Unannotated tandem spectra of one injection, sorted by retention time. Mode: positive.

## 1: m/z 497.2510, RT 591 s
[105.076]=71
[151.070]=41
[244.186]=100
[273.175]=57
[311.171]=48
[334.860]=66
[347.178]=45
[371.158]=78
[375.156]=50
[401.274]=60
[435.307]=47
[441.214]=53
[457.343]=48
[468.305]=74

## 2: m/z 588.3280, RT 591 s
[83.090]=66
[103.084]=100
[219.130]=59
[249.164]=47
[263.094]=55
[347.271]=95
[371.170]=56
[371.211]=42
[419.211]=44
[424.334]=62
[441.347]=56
[455.145]=69
[473.400]=42
[571.310]=78

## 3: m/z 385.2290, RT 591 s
[174.057]=34
[199.075]=34
[218.061]=35
[218.085]=34
[224.144]=75
[265.168]=41
[269.074]=41
[294.694]=36
[299.191]=100
[304.302]=45
[313.338]=51
[327.261]=53
[344.190]=36
[345.236]=81

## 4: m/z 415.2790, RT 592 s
[119.085]=94
[147.117]=63
[175.113]=84
[188.092]=63
[256.184]=66
[285.205]=67
[303.086]=100
[321.188]=75
[327.238]=63
[334.841]=78
[352.233]=90
[374.306]=70
[385.185]=82
[397.289]=61

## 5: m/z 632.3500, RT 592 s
[115.043]=74
[124.084]=67
[283.237]=83
[347.232]=80
[387.141]=76
[405.243]=70
[441.248]=72
[491.327]=98
[497.783]=59
[585.335]=70
[588.944]=100
[590.301]=87
[590.649]=87
[614.274]=59

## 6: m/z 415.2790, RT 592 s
[121.106]=70
[129.025]=69
[171.118]=55
[173.135]=65
[175.119]=66
[175.144]=56
[205.119]=65
[214.176]=65
[299.122]=96
[374.168]=58
[379.314]=83
[386.221]=100
[389.986]=61
[397.295]=70

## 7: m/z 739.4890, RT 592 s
[144.074]=1
[279.167]=1
[409.269]=1
[469.263]=2
[485.307]=1
[579.288]=1
[591.358]=1
[638.003]=1
[640.372]=1
[673.169]=1
[689.541]=1
[722.400]=1
[730.368]=1
[739.494]=100

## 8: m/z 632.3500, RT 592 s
[155.070]=47
[269.255]=59
[337.238]=55
[373.227]=100
[452.061]=39
[459.264]=82
[491.281]=82
[492.332]=39
[509.336]=71
[533.285]=50
[536.817]=45
[551.162]=56
[573.239]=74
[589.307]=97

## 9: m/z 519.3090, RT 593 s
[91.055]=27
[248.112]=100
[293.142]=28
[293.255]=28
[353.881]=44
[355.092]=27
[364.327]=40
[397.136]=29
[438.330]=34
[446.781]=80
[461.314]=31
[479.297]=91
[479.325]=72
[501.160]=48

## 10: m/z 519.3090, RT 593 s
[80.948]=52
[189.055]=52
[207.067]=55
[208.069]=81
[232.131]=58
[251.159]=42
[259.230]=50
[360.171]=67
[369.139]=52
[379.799]=53
[405.202]=100
[435.190]=75
[437.106]=55
[464.714]=70

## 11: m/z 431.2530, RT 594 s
[118.089]=50
[121.018]=58
[156.015]=62
[207.073]=79
[235.091]=81
[259.240]=79
[265.192]=62
[293.161]=52
[326.960]=74
[372.174]=60
[390.205]=52
[390.241]=81
[390.293]=100
[395.211]=56

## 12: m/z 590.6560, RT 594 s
[140.078]=80
[149.132]=39
[247.199]=41
[278.897]=46
[303.198]=39
[319.221]=39
[459.042]=41
[465.263]=93
[475.237]=62
[483.262]=39
[546.652]=70
[553.951]=56
[562.343]=100
[573.264]=41

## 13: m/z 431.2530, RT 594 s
[130.071]=28
[149.020]=20
[175.134]=51
[210.151]=21
[212.082]=19
[229.010]=21
[297.176]=24
[334.159]=57
[372.179]=20
[378.285]=20
[408.739]=28
[414.228]=45
[419.241]=21
[431.251]=100

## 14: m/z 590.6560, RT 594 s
[151.116]=40
[158.049]=25
[177.028]=100
[203.184]=37
[225.169]=26
[321.110]=36
[387.077]=30
[409.216]=43
[454.059]=31
[480.076]=31
[549.200]=35
[551.156]=39
[573.376]=45
[578.281]=27

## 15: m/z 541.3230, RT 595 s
[89.064]=38
[117.097]=34
[121.076]=32
[133.085]=100
[145.023]=40
[165.096]=32
[266.930]=37
[285.145]=51
[305.105]=30
[311.286]=34
[356.183]=48
[377.145]=38
[450.392]=64
[519.263]=44

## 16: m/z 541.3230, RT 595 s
[165.094]=71
[185.203]=98
[189.059]=82
[217.167]=59
[247.140]=100
[277.223]=62
[320.067]=64
[371.167]=80
[371.181]=68
[441.811]=80
[457.326]=77
[485.519]=62
[495.256]=93
[502.271]=73

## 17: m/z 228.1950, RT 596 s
[72.044]=34
[100.076]=64
[100.939]=33
[100.953]=35
[102.094]=100
[116.105]=60
[116.117]=69
[130.115]=53
[130.128]=56
[135.016]=24
[146.005]=24
[180.090]=58
[186.184]=26
[187.054]=41

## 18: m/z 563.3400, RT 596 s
[144.076]=23
[161.034]=27
[204.108]=100
[224.048]=24
[225.130]=37
[245.120]=32
[285.188]=22
[350.938]=28
[424.268]=23
[425.082]=23
[449.103]=22
[517.114]=35
[520.657]=25
[546.470]=30

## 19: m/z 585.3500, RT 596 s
[133.086]=75
[151.156]=37
[165.055]=39
[166.104]=42
[243.955]=46
[306.254]=36
[383.178]=100
[383.324]=42
[401.381]=54
[462.992]=49
[463.279]=56
[475.190]=55
[479.991]=39
[501.800]=40

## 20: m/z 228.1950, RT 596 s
[72.049]=42
[85.062]=22
[95.088]=37
[98.059]=14
[100.955]=47
[101.968]=18
[102.086]=18
[109.108]=30
[116.105]=54
[116.113]=100
[127.056]=15
[130.124]=21
[144.147]=22
[187.062]=52

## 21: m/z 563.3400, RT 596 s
[117.095]=63
[121.065]=42
[182.095]=59
[225.124]=58
[256.043]=45
[291.171]=44
[301.079]=59
[397.268]=72
[415.021]=45
[436.205]=52
[441.795]=100
[441.816]=44
[482.297]=77
[523.339]=44

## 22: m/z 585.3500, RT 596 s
[252.981]=64
[261.749]=41
[271.157]=54
[307.205]=73
[326.670]=62
[346.174]=41
[355.000]=38
[371.162]=75
[467.837]=51
[475.147]=61
[528.924]=56
[563.010]=37
[568.153]=100
[580.378]=40

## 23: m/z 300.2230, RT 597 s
[81.077]=4
[83.088]=7
[90.055]=100
[95.086]=17
[109.103]=17
[118.919]=4
[125.091]=4
[159.118]=4
[210.102]=4
[226.084]=5
[230.199]=4
[255.124]=4
[258.199]=8
[283.163]=7

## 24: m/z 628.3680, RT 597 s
[89.062]=34
[121.061]=35
[133.083]=44
[133.090]=100
[165.095]=39
[177.114]=83
[191.110]=33
[251.168]=43
[269.154]=95
[339.168]=50
[403.235]=40
[507.304]=50
[508.294]=57
[628.361]=64

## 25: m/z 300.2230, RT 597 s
[81.068]=16
[83.085]=5
[90.056]=100
[99.115]=5
[105.068]=5
[137.079]=13
[143.086]=10
[146.103]=5
[185.140]=7
[201.136]=6
[207.135]=6
[238.154]=8
[259.195]=8
[283.143]=11

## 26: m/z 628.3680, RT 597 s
[105.072]=72
[133.083]=42
[133.096]=40
[177.111]=32
[225.134]=39
[228.203]=21
[269.153]=37
[301.077]=22
[373.218]=49
[403.234]=69
[494.273]=23
[507.301]=100
[547.191]=28
[586.324]=30

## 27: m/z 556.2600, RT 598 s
[105.071]=100
[131.071]=11
[134.099]=14
[147.085]=12
[199.140]=22
[201.119]=15
[223.114]=10
[278.182]=12
[343.672]=11
[420.289]=14
[512.271]=14
[512.334]=16
[515.320]=15
[526.776]=21

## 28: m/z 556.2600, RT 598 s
[105.072]=100
[133.090]=60
[201.118]=43
[269.151]=20
[310.182]=29
[345.691]=29
[365.207]=35
[371.159]=23
[398.003]=19
[495.133]=24
[512.779]=40
[534.248]=23
[539.307]=30
[539.375]=22

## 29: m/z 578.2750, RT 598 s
[105.070]=78
[105.078]=24
[131.075]=22
[147.081]=45
[225.121]=31
[301.083]=35
[311.298]=100
[339.161]=35
[446.680]=30
[547.151]=43
[556.272]=22
[556.290]=38
[556.792]=30
[565.416]=27

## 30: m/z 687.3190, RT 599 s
[133.085]=5
[233.180]=4
[335.217]=3
[338.125]=6
[339.150]=18
[339.168]=16
[371.162]=100
[371.183]=14
[371.277]=3
[372.166]=11
[390.861]=3
[590.977]=4
[658.849]=3
[659.851]=4

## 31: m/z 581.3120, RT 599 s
[79.056]=18
[105.071]=56
[131.074]=25
[144.085]=28
[157.116]=43
[210.117]=18
[298.235]=20
[324.334]=26
[338.056]=20
[454.283]=22
[509.358]=16
[548.282]=36
[553.427]=23
[581.320]=100

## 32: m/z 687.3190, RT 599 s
[166.091]=5
[339.163]=31
[371.124]=4
[371.162]=100
[372.163]=5
[372.181]=11
[373.166]=6
[487.822]=5
[605.383]=3
[658.354]=3

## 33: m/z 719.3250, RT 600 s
[105.073]=4
[367.131]=5
[371.163]=100
[372.169]=9
[403.114]=7
[478.312]=4
[505.273]=5
[526.258]=5
[556.287]=4
[560.301]=7
[614.996]=6
[625.266]=4
[634.249]=6
[677.797]=5

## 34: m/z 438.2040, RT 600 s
[107.054]=43
[183.125]=30
[195.152]=32
[239.155]=38
[280.193]=89
[317.161]=77
[356.192]=67
[365.275]=46
[371.157]=100
[371.176]=63
[372.183]=72
[383.197]=42
[389.250]=31
[397.217]=38

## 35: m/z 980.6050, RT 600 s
[105.071]=1
[131.081]=1
[133.085]=3
[133.092]=1
[177.110]=2
[225.129]=2
[251.140]=1
[373.224]=2
[443.299]=1
[859.510]=2
[963.571]=11
[964.572]=6
[964.597]=2
[980.595]=100

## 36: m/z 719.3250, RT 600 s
[133.086]=5
[133.094]=5
[177.118]=6
[221.138]=12
[371.165]=100
[372.167]=14
[507.296]=4
[539.241]=8
[548.234]=5
[556.280]=9
[556.775]=5
[565.348]=5
[582.237]=4
[677.285]=6

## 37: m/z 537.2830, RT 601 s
[89.060]=6
[103.062]=5
[105.071]=100
[106.078]=6
[122.070]=10
[133.086]=6
[144.074]=6
[225.142]=5
[244.047]=6
[254.151]=12
[330.183]=5
[370.148]=4
[383.209]=6
[477.193]=4

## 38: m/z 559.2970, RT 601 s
[89.057]=8
[105.071]=100
[133.086]=6
[144.084]=5
[147.079]=8
[150.110]=5
[166.085]=3
[166.093]=6
[225.132]=3
[278.151]=4
[287.160]=4
[526.273]=13
[526.783]=11
[538.306]=4

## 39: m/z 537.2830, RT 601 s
[105.072]=100
[106.074]=8
[144.076]=4
[149.095]=4
[207.064]=4
[338.704]=11
[380.237]=4
[402.243]=5
[402.274]=5
[403.845]=6
[414.168]=5
[414.809]=5
[520.275]=4
[537.291]=31

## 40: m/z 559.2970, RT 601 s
[105.071]=100
[106.073]=12
[106.080]=8
[121.063]=8
[133.083]=3
[144.073]=4
[177.120]=10
[204.108]=5
[276.145]=4
[478.139]=9
[526.282]=6
[536.773]=4
[543.598]=5
[559.292]=21

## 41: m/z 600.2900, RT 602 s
[89.063]=9
[105.071]=100
[121.062]=14
[133.088]=42
[177.109]=22
[221.131]=9
[225.123]=8
[234.095]=11
[263.150]=17
[371.155]=8
[416.218]=10
[570.809]=13
[578.283]=36
[600.287]=31

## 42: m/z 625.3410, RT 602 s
[86.103]=11
[89.066]=16
[105.070]=87
[106.079]=20
[144.076]=12
[177.110]=10
[296.198]=12
[339.201]=11
[483.377]=26
[484.373]=100
[580.802]=17
[592.319]=28
[592.817]=17
[625.337]=27

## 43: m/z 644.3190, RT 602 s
[87.045]=31
[105.068]=29
[105.075]=100
[105.083]=22
[133.084]=84
[219.127]=23
[221.147]=31
[416.269]=28
[431.284]=23
[601.455]=31
[603.331]=23
[622.305]=72
[622.324]=24
[622.818]=44

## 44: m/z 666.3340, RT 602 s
[87.046]=71
[89.061]=53
[105.075]=43
[133.083]=53
[177.120]=47
[221.144]=39
[225.133]=38
[371.168]=36
[553.823]=42
[636.355]=93
[644.327]=55
[644.365]=52
[644.831]=100
[648.454]=35

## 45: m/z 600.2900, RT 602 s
[89.061]=35
[89.066]=23
[105.070]=100
[105.083]=27
[133.090]=67
[147.077]=12
[177.113]=14
[371.167]=18
[516.094]=29
[570.316]=15
[571.312]=12
[578.775]=21
[578.798]=41
[580.532]=14

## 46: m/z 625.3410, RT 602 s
[105.070]=8
[105.076]=6
[133.096]=10
[225.124]=7
[227.139]=5
[483.372]=15
[483.387]=5
[484.370]=100
[484.398]=10
[485.366]=23
[485.390]=11
[592.321]=11
[592.808]=7
[625.333]=12

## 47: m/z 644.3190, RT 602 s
[105.071]=100
[133.084]=85
[133.094]=26
[149.027]=25
[155.098]=28
[161.118]=38
[177.107]=43
[207.072]=26
[505.353]=26
[562.236]=25
[603.301]=30
[603.334]=39
[622.333]=70
[622.811]=25

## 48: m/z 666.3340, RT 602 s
[105.069]=57
[133.086]=55
[223.117]=32
[224.886]=30
[371.159]=62
[372.273]=33
[380.261]=83
[467.239]=37
[634.850]=52
[636.347]=65
[636.839]=48
[644.329]=100
[644.815]=49
[645.343]=38

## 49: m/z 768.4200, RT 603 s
[103.079]=1
[189.108]=1
[247.156]=1
[273.150]=1
[301.082]=1
[371.171]=1
[435.260]=1
[544.457]=1
[593.338]=2
[611.341]=1
[612.325]=1
[701.343]=2
[752.670]=1
[768.425]=100

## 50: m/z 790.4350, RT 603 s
[117.089]=11
[117.099]=11
[133.088]=4
[175.133]=13
[227.198]=15
[227.205]=6
[228.220]=4
[233.172]=5
[443.207]=36
[443.229]=7
[683.362]=4
[686.720]=4
[774.548]=4
[790.443]=100

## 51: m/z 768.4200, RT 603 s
[89.058]=1
[175.095]=1
[330.685]=2
[444.140]=1
[492.199]=1
[601.329]=2
[623.822]=3
[686.819]=2
[686.959]=1
[689.440]=1
[721.404]=2
[742.290]=2
[750.072]=2
[768.429]=100

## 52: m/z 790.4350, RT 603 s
[117.093]=51
[175.133]=11
[177.118]=12
[227.198]=57
[227.207]=52
[271.231]=9
[349.255]=11
[443.201]=49
[443.218]=43
[444.307]=16
[465.330]=12
[749.333]=10
[773.538]=11
[790.431]=100

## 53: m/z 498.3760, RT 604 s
[57.073]=11
[71.086]=8
[85.101]=14
[89.060]=66
[99.127]=11
[133.086]=100
[155.173]=7
[155.184]=10
[177.105]=7
[177.114]=14
[233.122]=10
[283.165]=9
[377.196]=11
[424.270]=8

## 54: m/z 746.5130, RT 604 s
[89.066]=4
[133.083]=6
[177.114]=4
[227.200]=100
[227.212]=27
[228.205]=9
[271.230]=6
[272.235]=4
[359.276]=4
[443.234]=4
[729.496]=5
[729.529]=4
[730.505]=4
[746.517]=16

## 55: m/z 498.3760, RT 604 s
[85.104]=22
[89.059]=62
[89.066]=61
[117.096]=9
[133.086]=100
[177.114]=18
[208.997]=8
[240.174]=12
[244.249]=8
[353.202]=8
[372.186]=14
[375.203]=12
[377.198]=18
[424.278]=8

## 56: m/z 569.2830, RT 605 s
[89.058]=63
[134.092]=42
[215.133]=100
[221.113]=37
[223.112]=34
[292.344]=45
[311.290]=33
[311.300]=41
[367.281]=34
[375.168]=66
[493.197]=37
[499.204]=50
[546.784]=39
[553.408]=50

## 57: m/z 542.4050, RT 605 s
[85.102]=13
[89.060]=69
[133.083]=61
[133.090]=100
[155.181]=8
[177.112]=49
[221.128]=7
[243.226]=8
[243.239]=25
[283.172]=10
[371.157]=14
[371.224]=11
[371.240]=10
[463.305]=37

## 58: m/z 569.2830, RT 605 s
[71.087]=40
[87.046]=41
[103.037]=37
[128.957]=51
[133.080]=36
[247.032]=95
[255.287]=39
[336.241]=47
[371.173]=49
[405.238]=63
[453.736]=100
[463.332]=39
[476.345]=39
[535.328]=51

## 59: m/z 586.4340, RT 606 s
[89.056]=27
[89.061]=50
[117.092]=15
[118.100]=13
[133.086]=100
[133.093]=39
[155.180]=14
[177.109]=21
[177.121]=12
[199.202]=20
[287.255]=10
[415.254]=20
[416.263]=10
[550.475]=11

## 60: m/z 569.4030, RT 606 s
[89.062]=100
[99.116]=23
[117.094]=23
[133.081]=33
[133.089]=63
[177.115]=32
[299.260]=30
[308.117]=47
[346.958]=28
[371.163]=39
[381.148]=25
[430.112]=26
[529.231]=30
[554.000]=29

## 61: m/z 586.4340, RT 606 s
[85.097]=11
[89.060]=75
[90.066]=11
[117.094]=15
[133.088]=100
[155.182]=10
[175.094]=9
[177.112]=45
[243.233]=25
[249.163]=10
[287.270]=11
[371.165]=10
[512.812]=10
[586.429]=15

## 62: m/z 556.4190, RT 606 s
[89.060]=39
[99.121]=15
[112.111]=10
[133.088]=100
[175.109]=14
[177.117]=38
[257.243]=11
[292.273]=8
[371.176]=19
[371.229]=16
[372.190]=14
[539.394]=10
[539.416]=11
[540.414]=8

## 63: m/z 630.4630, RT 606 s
[89.061]=20
[89.067]=14
[117.089]=6
[133.087]=100
[133.096]=14
[155.185]=8
[177.115]=37
[199.206]=11
[221.136]=33
[287.254]=7
[371.163]=8
[371.185]=9
[415.249]=9
[613.451]=22

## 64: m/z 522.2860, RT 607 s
[179.111]=45
[317.158]=76
[321.185]=100
[335.165]=60
[345.141]=50
[353.217]=49
[363.160]=50
[364.192]=46
[377.174]=57
[381.207]=97
[381.223]=69
[391.194]=81
[413.229]=85
[481.228]=48

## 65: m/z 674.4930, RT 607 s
[89.062]=76
[133.083]=100
[177.105]=38
[177.115]=15
[200.212]=12
[221.137]=39
[243.223]=22
[243.235]=47
[265.166]=19
[287.261]=25
[373.287]=17
[510.224]=12
[575.412]=19
[657.486]=72

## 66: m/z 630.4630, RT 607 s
[89.058]=49
[89.062]=40
[133.086]=100
[133.092]=34
[177.107]=11
[177.117]=31
[199.203]=24
[221.139]=15
[243.238]=35
[415.257]=24
[514.469]=13
[546.429]=11
[574.828]=12
[613.450]=38

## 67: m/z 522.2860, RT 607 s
[271.132]=72
[291.189]=42
[317.155]=48
[321.197]=61
[331.168]=66
[335.174]=54
[349.176]=69
[349.187]=43
[367.186]=42
[377.180]=75
[381.204]=79
[391.191]=69
[441.224]=42
[441.239]=100

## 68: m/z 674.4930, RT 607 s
[117.092]=13
[133.087]=100
[133.095]=18
[155.191]=19
[199.210]=15
[221.137]=13
[243.234]=14
[287.258]=27
[353.212]=14
[403.236]=11
[563.987]=12
[657.383]=13
[657.461]=15
[657.477]=20

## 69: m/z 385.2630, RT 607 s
[137.107]=47
[138.032]=34
[161.134]=29
[169.100]=30
[193.109]=66
[215.031]=31
[237.082]=31
[243.121]=40
[263.132]=34
[285.211]=30
[290.089]=35
[340.242]=59
[345.241]=100
[368.250]=31

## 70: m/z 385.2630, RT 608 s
[126.904]=44
[130.072]=56
[152.112]=44
[175.118]=43
[181.115]=44
[193.090]=46
[195.113]=56
[232.144]=97
[238.068]=40
[241.197]=38
[267.153]=100
[316.303]=60
[344.150]=59
[345.170]=49

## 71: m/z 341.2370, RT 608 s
[118.080]=18
[131.081]=21
[133.098]=100
[133.107]=84
[139.044]=27
[147.114]=22
[159.121]=25
[173.126]=23
[173.139]=98
[221.116]=21
[281.058]=31
[296.203]=30
[301.070]=34
[341.233]=49

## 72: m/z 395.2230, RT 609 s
[116.069]=41
[121.103]=100
[171.996]=72
[185.121]=39
[211.063]=64
[224.970]=44
[225.093]=80
[255.122]=56
[267.076]=45
[275.191]=47
[325.222]=42
[367.313]=50
[377.191]=44
[377.317]=41

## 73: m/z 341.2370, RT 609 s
[105.063]=23
[109.100]=21
[131.088]=61
[133.103]=100
[133.115]=26
[135.078]=19
[159.121]=34
[173.130]=90
[173.142]=66
[185.130]=21
[243.159]=21
[300.235]=25
[301.077]=83
[301.248]=32

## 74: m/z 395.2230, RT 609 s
[89.056]=39
[149.030]=59
[149.141]=57
[156.007]=71
[161.030]=38
[170.104]=49
[228.143]=64
[235.099]=75
[248.858]=54
[267.152]=56
[315.188]=41
[354.217]=100
[355.027]=44
[375.009]=39

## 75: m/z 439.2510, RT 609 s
[80.052]=40
[100.111]=27
[201.166]=26
[304.908]=41
[312.175]=30
[333.197]=23
[341.183]=23
[357.155]=62
[371.170]=100
[396.376]=26
[399.215]=31
[403.289]=30
[411.858]=32
[416.236]=30

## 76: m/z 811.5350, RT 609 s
[214.075]=3
[221.136]=3
[352.076]=3
[569.059]=3
[609.274]=3
[645.244]=3
[695.434]=3
[727.380]=3
[731.280]=9
[753.386]=3
[767.037]=5
[795.333]=3
[804.669]=3
[811.534]=100

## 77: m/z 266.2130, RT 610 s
[83.085]=10
[95.078]=8
[98.985]=100
[109.071]=11
[109.098]=8
[121.062]=11
[155.084]=15
[180.143]=18
[184.183]=13
[223.130]=9
[237.145]=9
[237.194]=10
[252.158]=16
[261.213]=15

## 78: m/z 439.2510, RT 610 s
[132.038]=42
[140.987]=52
[170.004]=42
[263.153]=49
[271.092]=58
[321.234]=59
[335.222]=56
[340.180]=77
[371.156]=58
[371.168]=100
[382.100]=82
[398.202]=44
[421.226]=44
[422.273]=65

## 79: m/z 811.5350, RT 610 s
[239.105]=25
[266.168]=27
[463.949]=30
[475.785]=44
[501.180]=54
[530.062]=26
[603.072]=22
[637.381]=26
[642.827]=28
[663.275]=23
[720.963]=72
[727.222]=26
[731.290]=100
[737.468]=28

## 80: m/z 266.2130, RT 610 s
[69.069]=26
[79.056]=27
[84.049]=44
[96.088]=28
[98.983]=100
[98.988]=76
[109.101]=41
[145.019]=26
[209.118]=29
[216.966]=45
[222.129]=23
[223.140]=35
[237.142]=42
[251.170]=24

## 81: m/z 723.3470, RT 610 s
[90.064]=2
[335.262]=2
[403.339]=2
[426.099]=2
[526.245]=2
[579.035]=2
[583.038]=3
[651.840]=3
[681.099]=2
[684.086]=2
[694.384]=2
[709.822]=2
[715.387]=2
[723.356]=100

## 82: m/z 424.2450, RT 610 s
[134.090]=21
[155.150]=30
[188.068]=25
[205.036]=22
[231.176]=25
[239.150]=24
[250.165]=22
[256.046]=30
[268.207]=24
[336.032]=25
[337.204]=100
[349.238]=32
[383.170]=90
[384.713]=45

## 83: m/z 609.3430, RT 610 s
[334.177]=38
[371.176]=40
[405.211]=56
[437.234]=76
[466.234]=38
[469.257]=83
[497.263]=37
[501.298]=39
[525.463]=30
[528.319]=36
[529.841]=100
[551.867]=34
[581.846]=62
[591.351]=30

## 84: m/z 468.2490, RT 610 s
[58.077]=80
[89.058]=89
[107.086]=61
[133.088]=100
[185.015]=41
[238.150]=45
[268.108]=61
[295.140]=46
[339.066]=65
[371.163]=38
[394.295]=52
[409.199]=65
[423.202]=38
[450.430]=58

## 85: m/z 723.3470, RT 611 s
[71.088]=1
[124.057]=2
[133.087]=3
[210.089]=2
[291.244]=3
[335.267]=1
[352.099]=2
[363.312]=1
[371.186]=2
[375.264]=3
[430.191]=3
[611.822]=2
[642.157]=1
[723.358]=100

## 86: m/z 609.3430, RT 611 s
[133.088]=81
[259.130]=39
[307.190]=72
[326.157]=44
[329.177]=46
[373.308]=40
[374.808]=54
[408.464]=53
[465.227]=100
[469.261]=62
[469.278]=64
[565.159]=43
[568.120]=85
[580.860]=69

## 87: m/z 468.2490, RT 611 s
[124.120]=39
[133.086]=100
[174.093]=34
[177.113]=46
[227.066]=31
[241.894]=37
[298.364]=93
[317.119]=38
[345.128]=38
[351.892]=39
[356.078]=73
[357.086]=31
[369.267]=44
[385.876]=42

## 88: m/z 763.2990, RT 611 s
[133.085]=10
[163.148]=6
[195.057]=4
[263.192]=6
[358.169]=4
[367.148]=4
[439.328]=5
[502.050]=7
[562.384]=5
[589.267]=4
[680.324]=5
[691.366]=5
[711.288]=4
[763.307]=100

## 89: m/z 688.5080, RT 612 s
[89.062]=15
[111.118]=15
[133.091]=100
[144.079]=9
[169.201]=12
[175.096]=15
[177.114]=17
[193.160]=20
[265.171]=9
[277.231]=11
[395.094]=13
[665.844]=14
[671.497]=38
[688.498]=20

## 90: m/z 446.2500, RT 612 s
[175.119]=57
[185.127]=72
[220.972]=59
[244.139]=85
[300.198]=57
[302.099]=67
[325.198]=57
[346.820]=61
[356.055]=78
[366.299]=80
[403.270]=59
[405.208]=70
[405.309]=61
[419.330]=100

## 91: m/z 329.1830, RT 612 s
[171.088]=6
[187.113]=100
[199.116]=4
[209.140]=4
[213.129]=14
[227.138]=4

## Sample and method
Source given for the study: cover crops
Study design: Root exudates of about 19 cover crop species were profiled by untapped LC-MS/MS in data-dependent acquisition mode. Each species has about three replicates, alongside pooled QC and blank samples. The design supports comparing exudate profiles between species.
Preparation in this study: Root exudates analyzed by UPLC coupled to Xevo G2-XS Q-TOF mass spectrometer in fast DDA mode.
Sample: material: root exudate
Data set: CoverCrop RootExudates LCMS/MS DDA
